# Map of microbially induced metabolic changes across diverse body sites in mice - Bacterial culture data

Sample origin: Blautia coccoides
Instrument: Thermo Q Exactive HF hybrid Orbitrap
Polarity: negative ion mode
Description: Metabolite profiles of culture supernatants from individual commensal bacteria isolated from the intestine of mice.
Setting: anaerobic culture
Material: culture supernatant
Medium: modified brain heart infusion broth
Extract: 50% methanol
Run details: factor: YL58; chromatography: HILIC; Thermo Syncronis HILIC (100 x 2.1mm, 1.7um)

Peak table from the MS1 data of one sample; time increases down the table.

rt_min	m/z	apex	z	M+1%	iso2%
5.51	208.028	2.9e4	-	-	-
5.51	290.102	2.4e4	-	-	-
5.51	369.176	2.2e4	-	-	-
5.51	189.040	2.1e4	-	-	-
5.51	144.066	1.8e4	-	-	-
5.53	162.838	6.3e4	-	-	-
5.53	287.124	4.7e4	1	14	-
5.53	225.087	3.5e4	1	14	-
5.53	277.154	1.1e4	-	-	-
5.54	139.984	8.0e4	-	-	-
5.54	160.841	7.1e4	-	-	-
5.54	164.835	2.0e4	-	-	-
5.54	260.022	1.6e4	-	-	-
5.54	271.129	1.4e4	-	-	-
5.54	290.030	1.2e4	-	-	-
5.55	148.918	6.7e4	-	-	-
5.55	171.040	3.6e4	-	-	-
5.55	183.847	3.2e4	-	-	-
5.55	269.038	2.6e4	-	-	-
5.55	385.150	1.9e4	-	-	-
5.55	185.845	1.8e4	-	-	-
5.55	566.281	1.6e4	-	-	-
5.55	184.108	1.5e4	-	-	-
5.55	356.145	1.2e4	-	-	-
5.56	324.080	3.1e4	-	-	-
5.56	243.134	2.5e4	-	-	-
5.56	270.145	2.3e4	-	-	-
5.56	526.232	2.3e4	1	24	-
5.56	388.171	1.9e4	-	-	-
5.56	88.988	1.5e4	-	-	-
5.58	282.069	4.1e4	-	-	-
5.58	250.059	2.9e4	-	-	-
5.58	503.213	2.6e4	-	-	-
5.58	299.098	1.6e4	-	-	-
5.59	196.072	9.6e4	1	7	-
5.59	194.996	1.8e4	-	-	-
5.59	260.088	1.5e4	-	-	-
5.59	252.056	1.2e4	-	-	-
5.62	167.020	1.0e5	1	5	-
5.62	185.949	1.9e4	-	-	-
